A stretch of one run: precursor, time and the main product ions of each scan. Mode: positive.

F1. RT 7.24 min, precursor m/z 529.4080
strong (>25%) at m/z 529.404.
medium (5-25%) at m/z 85.102 89.061 119.085 149.111 188.102 200.120 237.156 239.112 376.167 460.795 505.318 513.426 525.869 526.309 526.338 527.364 527.387.

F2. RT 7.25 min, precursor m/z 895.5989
strong (>25%) at m/z 895.601.
medium (5-25%) at m/z 373.050 672.946 777.508 892.423 892.590 893.036 893.576 893.623.
weak (<5%) at m/z 113.070 251.089 270.325 367.202 434.116 581.702 821.494 835.295 893.515.

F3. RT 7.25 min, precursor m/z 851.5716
strong (>25%) at m/z 851.576.
medium (5-25%) at m/z 496.331.
weak (<5%) at m/z 149.133 165.051 221.136 253.219 397.259 398.234 456.156 585.215 595.306 753.671 771.028 847.536 847.573 848.517 849.552 849.645.

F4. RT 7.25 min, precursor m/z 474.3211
strong (>25%) at m/z 471.366 474.321.
medium (5-25%) at m/z 89.056 90.063 99.118 111.073 133.085 139.078 177.109 217.146 241.728 242.131 271.793 307.116 401.353 407.228 449.941 472.343.

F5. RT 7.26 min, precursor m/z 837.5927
strong (>25%) at m/z 837.591.
medium (5-25%) at m/z 834.509.
weak (<5%) at m/z 151.113 210.119 243.098 283.271 309.278 366.267 610.822 719.493 740.488 796.490 822.551 824.975 835.537 835.578 835.984 836.041.

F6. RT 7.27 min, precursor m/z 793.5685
strong (>25%) at m/z 793.565.
weak (<5%) at m/z 97.062 187.017 215.136 219.209 263.055 309.279 613.312 615.993 628.537 642.858 649.487 758.059 767.950 781.506 790.501 790.534 791.473.

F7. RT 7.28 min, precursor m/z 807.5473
strong (>25%) at m/z 807.548.
medium (5-25%) at m/z 184.073.
weak (<5%) at m/z 133.081 197.230 202.134 284.269 293.105 313.273 606.388 778.690 803.616 803.814 803.963 804.526 804.986 805.030 805.492 805.555.

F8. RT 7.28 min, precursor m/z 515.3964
strong (>25%) at m/z 515.393.
medium (5-25%) at m/z 89.060 513.366.
weak (<5%) at m/z 99.114 135.005 141.162 177.113 202.968 212.137 221.135 285.278 308.223 339.125 357.229 440.001 470.930 477.295 512.433.

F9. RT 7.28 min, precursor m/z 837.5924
strong (>25%) at m/z 837.594.
medium (5-25%) at m/z 833.613.
weak (<5%) at m/z 117.000 135.119 144.077 154.091 304.009 309.268 343.290 349.195 434.217 465.386 524.376 526.281 643.273 652.562 820.129 835.552.

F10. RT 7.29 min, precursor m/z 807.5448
strong (>25%) at m/z 807.543.
medium (5-25%) at m/z 184.072.
weak (<5%) at m/z 157.087 183.218 195.100 335.150 485.270 508.750 538.826 567.175 787.521 803.506 804.265 804.511 804.803 805.038 805.504 805.578.

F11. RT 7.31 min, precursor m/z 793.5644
strong (>25%) at m/z 793.565.
weak (<5%) at m/z 177.110 187.113 208.177 266.250 268.157 309.129 309.277 322.328 323.254 414.184 585.319 594.374 658.454 760.979 789.983 791.485 791.535.

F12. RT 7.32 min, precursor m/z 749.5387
strong (>25%) at m/z 749.540.
weak (<5%) at m/z 80.951 125.003 233.070 241.146 253.186 255.160 309.175 333.193 494.375 563.311 590.369 657.427 683.273 684.344 707.119 708.415 746.956.

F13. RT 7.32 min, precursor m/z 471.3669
strong (>25%) at m/z 471.363.
medium (5-25%) at m/z 115.005 173.095 382.179 441.352 445.332 453.332.
weak (<5%) at m/z 97.066 111.070 307.108 347.166 365.943 394.093 409.289 409.757 437.363 455.312 465.473.

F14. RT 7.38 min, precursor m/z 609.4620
strong (>25%) at m/z 283.261.
medium (5-25%) at m/z 89.059 117.090 133.086 177.110 201.114 221.142 283.310 284.263 285.267 329.194 595.457 606.386 606.917 609.456.
weak (<5%) at m/z 85.104 241.133 471.274.

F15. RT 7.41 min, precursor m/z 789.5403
strong (>25%) at m/z 789.535.
medium (5-25%) at m/z 603.535.
weak (<5%) at m/z 128.089 133.090 159.119 309.714 352.281 425.235 450.891 507.281 547.365 575.127 604.524 660.753 732.919 759.963 773.406 786.507.

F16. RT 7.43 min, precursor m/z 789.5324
strong (>25%) at m/z 789.533.
weak (<5%) at m/z 165.091 167.094 197.158 241.200 286.984 365.151 375.195 649.538 731.511 756.461 761.857 768.418 784.871 785.488 786.559 786.981 787.520.

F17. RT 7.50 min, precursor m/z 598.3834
strong (>25%) at m/z 598.382.
medium (5-25%) at m/z 89.062 99.116 131.099 133.083 145.087 199.096 259.173 309.277 311.292 417.248 561.352 566.415 594.360 594.835 594.876 595.366 595.409.

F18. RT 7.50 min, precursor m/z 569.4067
strong (>25%) at m/z 569.403.
weak (<5%) at m/z 97.067 97.103 123.108 124.083 232.135 309.255 309.286 310.089 312.310 322.232 371.197 415.770 428.215 501.040 516.533 531.330 567.365.

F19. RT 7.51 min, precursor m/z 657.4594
strong (>25%) at m/z 657.454.
weak (<5%) at m/z 171.057 176.104 215.112 245.143 252.187 309.277 310.285 311.289 313.213 376.212 389.242 415.231 598.371 599.928 654.938 655.416 655.459.

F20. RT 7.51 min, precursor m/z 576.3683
strong (>25%) at m/z 573.432 574.434 576.373.
medium (5-25%) at m/z 177.171 267.126 311.294 573.353.
weak (<5%) at m/z 89.060 170.108 267.264 311.329 355.287 389.208 392.197 564.046 573.779 573.842 573.902.

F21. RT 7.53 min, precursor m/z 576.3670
strong (>25%) at m/z 573.432 574.433 576.370.
medium (5-25%) at m/z 89.061 171.062 177.117 311.293.
weak (<5%) at m/z 175.098 210.927 233.066 265.160 371.218 430.996 518.837 530.535 572.409 573.013 574.029.

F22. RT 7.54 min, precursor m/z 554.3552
strong (>25%) at m/z 554.357.
medium (5-25%) at m/z 89.060 112.122 166.096 173.079 212.999 227.235 267.286 311.294 312.301 488.336 511.593 532.998 539.274 551.291 551.345 552.289 552.347.

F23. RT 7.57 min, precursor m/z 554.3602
strong (>25%) at m/z 554.355.
medium (5-25%) at m/z 103.077 123.080 129.060 131.111 133.085 155.065 210.112 311.298 337.311 371.228 435.306 471.269 496.290 510.306 522.846 551.860 552.372.

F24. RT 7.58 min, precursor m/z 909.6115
strong (>25%) at m/z 909.612.
medium (5-25%) at m/z 485.332 507.403 630.344.
weak (<5%) at m/z 145.099 181.002 217.075 295.262 312.298 447.013 481.350 532.346 555.172 645.923 737.944 796.146 900.544 906.546.

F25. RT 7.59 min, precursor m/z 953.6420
strong (>25%) at m/z 953.639.
weak (<5%) at m/z 133.088 170.106 173.069 183.120 346.117 407.361 425.046 491.262 492.257 603.452 671.403 675.160 738.405 781.493 817.056 874.972 951.932.

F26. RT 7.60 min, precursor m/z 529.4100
strong (>25%) at m/z 526.377 529.408.
medium (5-25%) at m/z 89.059 261.202 509.378 526.337 527.339 527.380.
weak (<5%) at m/z 85.098 102.067 109.063 125.127 141.165 373.973 377.751 393.195 446.976 455.954.

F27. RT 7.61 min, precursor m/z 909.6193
strong (>25%) at m/z 909.612.
medium (5-25%) at m/z 523.368 907.659.
weak (<5%) at m/z 151.112 175.096 215.123 399.273 565.470 590.670 646.925 701.416 851.615 877.598 891.097 893.499 904.139 907.591 907.987.

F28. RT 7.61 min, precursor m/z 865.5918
strong (>25%) at m/z 865.584.
medium (5-25%) at m/z 861.537 863.553.
weak (<5%) at m/z 114.995 173.018 216.923 277.141 283.265 295.156 359.217 546.344 562.392 563.372 653.457 662.457 685.451 847.075 863.515.

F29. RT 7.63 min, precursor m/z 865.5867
strong (>25%) at m/z 865.585.
medium (5-25%) at m/z 97.057 184.067 309.249 863.508 863.545 864.042.
weak (<5%) at m/z 82.944 133.104 145.089 189.118 259.129 335.941 393.332 489.006 683.060 728.451 740.927.

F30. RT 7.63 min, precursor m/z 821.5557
strong (>25%) at m/z 821.560.
medium (5-25%) at m/z 83.021 89.066 168.117 307.151 801.572 817.538 818.920 819.515 819.598 820.024.
weak (<5%) at m/z 135.116 151.112 163.108 194.126 365.111 405.192 643.366.

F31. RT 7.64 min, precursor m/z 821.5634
strong (>25%) at m/z 821.560.
medium (5-25%) at m/z 423.345 627.810 817.570 819.530 820.009.
weak (<5%) at m/z 194.101 350.941 370.319 419.011 421.234 466.337 603.306 717.378 749.521 777.515 818.534 819.069.

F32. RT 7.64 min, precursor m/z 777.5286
strong (>25%) at m/z 777.539.
medium (5-25%) at m/z 119.083 184.067 275.217 327.181 545.343 583.417 691.367 773.963 774.478 774.521 774.998 775.332 775.502 776.001.
weak (<5%) at m/z 201.110 603.725 620.887.

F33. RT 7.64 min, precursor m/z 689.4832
strong (>25%) at m/z 689.476.
medium (5-25%) at m/z 133.096 165.099 251.160 309.281 310.291 311.220 350.307 413.193 480.355 536.327 547.380 552.342 640.009 659.523 686.436 687.456 687.537.

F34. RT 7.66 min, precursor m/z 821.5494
strong (>25%) at m/z 423.346 820.035.
medium (5-25%) at m/z 101.059 148.952 184.075 355.216 357.225 424.346 433.194 442.360 605.272 622.543 691.399 697.486 703.452 817.531 817.942 819.532.

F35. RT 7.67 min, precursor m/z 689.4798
strong (>25%) at m/z 689.482.
medium (5-25%) at m/z 99.040 141.100 158.098 227.128 232.051 327.198 430.253 432.316 519.367 547.536 623.332 686.431 686.477 687.433 687.469 687.960.
weak (<5%) at m/z 184.960.

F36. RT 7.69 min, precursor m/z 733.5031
strong (>25%) at m/z 733.511.
medium (5-25%) at m/z 186.135 213.111 255.078 277.209 291.191 293.211 338.018 345.173 505.281 620.433 633.277 673.456 686.414 686.957 730.470 731.478 731.975.

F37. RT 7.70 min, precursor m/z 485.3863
strong (>25%) at m/z 485.380.
medium (5-25%) at m/z 82.943 160.997 174.995 188.064 261.127 313.219 424.342 465.195 471.397 482.303 482.352 482.811 482.993 483.275.
weak (<5%) at m/z 483.359.

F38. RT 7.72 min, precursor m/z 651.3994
strong (>25%) at m/z 615.421 649.403 651.396.
medium (5-25%) at m/z 83.054 99.047 125.097 157.114 189.117 210.077 235.160 241.195 506.363 583.872 596.025 616.061 616.424 649.449 649.888.

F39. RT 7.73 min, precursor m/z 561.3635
strong (>25%) at m/z 561.357.
medium (5-25%) at m/z 133.083 135.004 195.101 199.125 275.153 285.134 310.309 342.209 353.318 388.238 429.199 464.262 540.891 541.463 559.346 559.529 559.846.

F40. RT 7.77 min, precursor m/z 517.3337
strong (>25%) at m/z 517.338.
medium (5-25%) at m/z 133.088 157.118 177.115 210.122 311.294 312.296 423.743 479.280 515.393.
weak (<5%) at m/z 81.077 141.091 195.104 255.275 318.980 335.035 497.388 501.361.

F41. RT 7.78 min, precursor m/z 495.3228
strong (>25%) at m/z 495.323.
medium (5-25%) at m/z 80.943 87.037 107.088 133.079 163.152 295.157 312.302 312.389 390.297 395.417 438.327 439.287 439.331 453.334 459.132 481.394 493.359.

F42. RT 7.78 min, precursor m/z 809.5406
strong (>25%) at m/z 807.583 809.541.
medium (5-25%) at m/z 146.088 184.076 349.284 360.200 437.242 490.332 509.250 541.064 704.470 780.188 798.528 805.543 806.497 806.556.
weak (<5%) at m/z 599.356 751.078.

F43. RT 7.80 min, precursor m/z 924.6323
strong (>25%) at m/z 924.631.
medium (5-25%) at m/z 125.055 200.880 227.199 311.302 435.297 761.969 787.511 920.501 921.540 921.617 922.024.
weak (<5%) at m/z 184.080 267.267 416.235 700.680 765.482 897.537.

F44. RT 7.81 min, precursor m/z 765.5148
strong (>25%) at m/z 763.521 763.550 765.512.
medium (5-25%) at m/z 198.973 233.058 246.049 283.178 311.281 347.157 521.252 615.503 701.405 702.699 705.447 726.427 762.470 762.529 763.603.

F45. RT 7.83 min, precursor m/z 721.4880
strong (>25%) at m/z 719.510 721.489.
medium (5-25%) at m/z 137.128 293.207 380.111 399.229 456.372 483.251 619.058 651.322 674.777 701.366 712.971 717.476 717.529 718.482 718.571 719.461.

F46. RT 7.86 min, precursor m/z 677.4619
strong (>25%) at m/z 675.501 677.462.
medium (5-25%) at m/z 108.091 133.083 137.063 199.098 233.172 249.158 284.967 367.199 419.260 492.359 495.371 646.853 654.389 674.451 674.504 675.452.

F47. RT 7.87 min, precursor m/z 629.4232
strong (>25%) at m/z 629.427.
medium (5-25%) at m/z 145.100 151.148 233.136 311.288 328.968 337.222 439.495 440.142 515.740 546.053 572.144 572.444 592.043 609.457 625.878 626.557 627.054.

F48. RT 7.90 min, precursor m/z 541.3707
strong (>25%) at m/z 541.369.
medium (5-25%) at m/z 96.052 102.102 133.102 161.136 217.100 220.868 249.118 256.261 257.246 313.277 314.279 322.073 538.677 539.020 539.361 539.665 539.861.

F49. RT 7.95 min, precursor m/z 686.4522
strong (>25%) at m/z 686.449.
medium (5-25%) at m/z 89.063 113.128 156.989 165.082 188.101 199.120 298.165 312.300 313.295 344.189 649.861 666.472 676.473 683.433 683.979 684.470 684.726.

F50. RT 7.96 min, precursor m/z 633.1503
strong (>25%) at m/z 311.295 633.152.
medium (5-25%) at m/z 225.063 356.224 358.103 373.096 374.095 447.112 630.427 631.407 631.477.
weak (<5%) at m/z 133.085 139.079 226.034 296.296 357.062 372.097 448.114.

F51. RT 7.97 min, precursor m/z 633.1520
strong (>25%) at m/z 311.294 631.414 633.148.
medium (5-25%) at m/z 111.074 139.070 189.118 209.109 225.065 299.052 312.285 342.368 357.060 368.387 369.315 373.105 469.397 612.452 629.438.

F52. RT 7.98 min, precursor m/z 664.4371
strong (>25%) at m/z 661.475 664.442.
medium (5-25%) at m/z 184.074 660.476 660.526 661.310 662.464.
weak (<5%) at m/z 87.040 89.058 125.097 166.057 225.146 298.166 308.963 495.272 579.392 625.427 661.949.

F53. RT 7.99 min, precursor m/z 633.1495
strong (>25%) at m/z 633.150.
medium (5-25%) at m/z 89.072 125.093 177.083 223.062 249.110 311.296 336.765 356.055 371.103 373.097 375.084 470.247 629.447 631.357 631.389 631.443 631.488.

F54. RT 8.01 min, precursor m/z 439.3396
strong (>25%) at m/z 439.341.
weak (<5%) at m/z 96.919 133.101 137.127 149.094 173.133 175.150 187.159 189.158 194.178 223.046 242.987 251.122 378.288 381.241 381.350 436.517 437.297.

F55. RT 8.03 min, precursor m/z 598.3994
strong (>25%) at m/z 598.396.
medium (5-25%) at m/z 107.965 133.086 153.086 173.083 193.085 199.129 225.201 527.407 580.957 595.926 596.407.
weak (<5%) at m/z 117.071 123.040 271.207 313.311 482.364 587.883.

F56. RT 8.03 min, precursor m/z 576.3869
strong (>25%) at m/z 573.427 574.436 576.382.
medium (5-25%) at m/z 133.085 155.183 221.137 243.187 265.176 289.166 298.162 309.280 504.307 563.357 572.379 572.437 573.471 573.924 574.500.

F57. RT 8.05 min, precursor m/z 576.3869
strong (>25%) at m/z 573.418 576.385.
medium (5-25%) at m/z 460.278 565.888 573.366 574.415.
weak (<5%) at m/z 84.088 96.922 133.087 157.103 254.152 285.251 338.312 385.379 386.957 391.212 529.446 572.421.

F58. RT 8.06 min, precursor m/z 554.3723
strong (>25%) at m/z 554.368.
medium (5-25%) at m/z 146.090 251.103 389.746 551.320 551.389 551.419.
weak (<5%) at m/z 173.079 219.929 232.126 254.144 255.229 271.213 285.018 317.173 385.741 411.078 552.385.

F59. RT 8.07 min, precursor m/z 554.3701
strong (>25%) at m/z 554.372.
medium (5-25%) at m/z 133.083 163.118 217.111 311.141 317.172 402.289 427.350 551.316.
weak (<5%) at m/z 111.080 117.091 126.078 309.209 406.193 517.328 536.405 545.475 551.859.

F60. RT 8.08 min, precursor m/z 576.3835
strong (>25%) at m/z 576.384.
medium (5-25%) at m/z 275.128 276.145 450.278 573.429 573.893 574.428.
weak (<5%) at m/z 133.085 177.121 178.110 242.149 243.175 251.163 259.135 417.310 530.802 537.297 565.891.
